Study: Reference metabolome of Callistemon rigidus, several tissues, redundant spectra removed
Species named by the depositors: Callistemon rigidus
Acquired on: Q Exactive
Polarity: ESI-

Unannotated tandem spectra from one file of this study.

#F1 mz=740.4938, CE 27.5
61.9883	100
69.0697	1
680.5057	2
740.4973	1

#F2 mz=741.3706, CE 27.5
60.9931	16
61.9883	5
88.9881	100
89.0245	3
89.9914	1
519.3267	1

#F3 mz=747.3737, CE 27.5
61.9883	4
68.9958	100
96.9601	1
112.9857	99
133.0295	2
137.0246	1
161.0246	6
633.3801	8
634.3763	3

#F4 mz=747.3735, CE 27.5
61.9881	3
68.9958	100
96.9599	2
99.9260	1
112.9857	92
115.9207	1
116.9280	1
117.0345	1
133.0297	2
135.0448	1
145.0301	1
161.0247	5
179.0348	1
633.3810	10
634.3824	2

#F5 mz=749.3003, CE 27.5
99.9259	11
116.9287	100
117.9288	6

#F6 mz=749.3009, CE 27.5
99.9259	12
116.9287	100
117.9288	6

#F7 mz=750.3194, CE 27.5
61.9883	100
96.9602	1

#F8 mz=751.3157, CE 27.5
99.9259	10
116.9287	100
117.9288	5

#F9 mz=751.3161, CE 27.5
99.9260	12
116.9287	100
117.9289	5

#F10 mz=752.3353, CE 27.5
61.9883	100

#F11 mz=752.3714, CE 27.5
61.9883	100
69.0851	1

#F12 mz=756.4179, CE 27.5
61.9883	100

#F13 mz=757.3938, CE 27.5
61.9881	56
108.1171	24
154.1031	25
181.0877	36
225.1138	100
277.2177	85
322.8293	25
362.2759	26
432.3059	25
461.2004	52
562.7894	26
634.5660	26
721.4192	41
757.3899	71

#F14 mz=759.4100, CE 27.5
61.9851	12
61.9883	30
69.0071	30
69.0112	100
77.9502	12
116.9286	16
161.0222	13
181.0863	18
208.9127	14
209.1183	89
253.0928	18
277.2174	59
327.8532	14
355.0447	24
374.0396	16
577.3950	18
669.3734	26
759.3989	42

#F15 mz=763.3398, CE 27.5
60.9931	18
61.9884	2
88.9881	100
89.0246	1
89.9916	1
171.1028	1
211.1340	1

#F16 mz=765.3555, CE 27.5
60.9931	17
61.9883	1
88.9881	100
89.0246	4
89.9914	2
116.9285	2

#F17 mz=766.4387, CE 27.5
59.0136	2
71.0138	2
80.0267	1
83.0503	5
89.0243	2
101.0243	2
161.0458	1
163.1129	3
165.1287	2
191.1082	1
209.1184	100
210.1217	9
227.1288	11
253.0922	7
277.2174	49
278.2209	4
445.2088	2

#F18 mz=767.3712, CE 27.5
56.0660	1
60.9931	19
61.9883	2
88.9882	100
89.0250	2
96.9605	2
112.0763	1
116.9288	5
199.1198	1
278.7047	1
330.2494	1
608.6942	1
720.2057	1
760.7216	2

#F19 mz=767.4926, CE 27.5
60.9931	16
88.9881	100
89.0245	2
89.9913	1

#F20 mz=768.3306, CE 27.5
61.9883	100
96.9602	4

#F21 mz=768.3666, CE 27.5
61.9883	100

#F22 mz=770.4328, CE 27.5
61.9883	100
69.2154	2

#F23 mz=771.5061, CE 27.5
395.2971	1
423.3272	2
469.3325	100
470.3358	17

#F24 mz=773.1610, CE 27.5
59.0138	24
79.9574	2
96.9602	80
125.0246	4
147.0816	1
177.0193	1
225.1133	21
226.1167	1
301.0001	1
305.0702	100
306.0731	7

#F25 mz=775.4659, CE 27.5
78.9591	8
79.9575	4
96.9602	100

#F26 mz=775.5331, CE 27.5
61.9883	100

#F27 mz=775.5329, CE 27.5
61.9883	100

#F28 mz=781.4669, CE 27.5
442.7373	83
504.7348	99
549.0676	84
768.0250	100

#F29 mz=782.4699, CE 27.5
59.0137	2
71.0137	3
78.9591	4
78.9859	1
79.9574	5
80.9167	1
80.9653	12
85.0291	1
94.9810	2
97.0296	1
101.0244	2
111.0451	1
134.9755	1
181.0869	3
183.1393	4
193.1237	2
195.0674	1
207.0653	1
209.0829	1
209.1181	3
210.1212	1
211.1340	100
212.1373	6
225.0074	1
235.0828	2
253.0932	6
255.2337	1
277.2173	52
278.2207	5
429.2119	1
447.2236	8
448.2255	2
764.3970	3

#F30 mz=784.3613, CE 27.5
61.9883	100

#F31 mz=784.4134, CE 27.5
61.9883	100
79.9573	1
80.9652	4
784.4231	6

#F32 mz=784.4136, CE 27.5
61.9883	100
80.9652	3
225.0079	1
784.4246	3

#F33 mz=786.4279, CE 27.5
61.9883	100

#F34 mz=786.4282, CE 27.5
61.9883	100

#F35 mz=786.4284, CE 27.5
61.9883	100

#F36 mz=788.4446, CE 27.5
61.9883	100

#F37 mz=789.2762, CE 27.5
59.0139	4
61.9883	4
71.0138	4
73.0295	5
82.9542	16
83.0139	2
96.9603	2
99.9259	12
101.0245	4
108.0219	1
109.0297	1
116.9287	100
117.9287	6
121.0297	6
123.0454	3
125.0243	1
135.0454	3
145.0295	1
251.0717	1
267.0665	2
268.0742	8
269.0807	4
271.0250	1
271.0976	1
283.0975	9
284.1045	3
299.1284	4
300.0272	1
311.0919	2
325.1063	2
343.1187	64
344.1220	7
385.1295	28
386.1345	4
415.1413	3
445.1503	7

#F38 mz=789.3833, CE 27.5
61.9883	30
71.0138	8
78.9589	4
83.0508	4
96.9603	7
113.0250	5
114.9342	5
116.9291	7
118.9694	4
119.8783	4
125.0971	4
163.1126	5
170.8119	3
207.1025	5
209.1185	100
210.1225	11
225.1146	4
227.1285	15
235.0825	6
253.0929	10
263.1989	4
289.1824	19
301.2390	5
307.1910	23
309.2045	4
487.3401	5
631.0362	4
789.3883	21

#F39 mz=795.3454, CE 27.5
59.0138	15
61.9884	13
71.0137	2
88.9881	3
96.9600	1
109.0296	2
116.9285	1
121.0296	3
125.0246	2
135.0453	12
137.0246	13
138.0322	2
139.1130	4
149.0246	32
150.0311	3
151.0406	1
152.0116	2
152.0482	3
164.0481	100
165.0540	8
169.0145	2
179.0715	91
180.0748	6
183.1026	17
184.0376	2
195.0662	6
197.0457	2
212.0693	16
213.0746	1
227.0927	29
227.1152	2
228.0957	2
393.1907	2
407.1714	33
408.1745	5
573.2653	1

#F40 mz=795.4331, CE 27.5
99.9259	9
116.9287	100
117.0193	1
117.9288	6
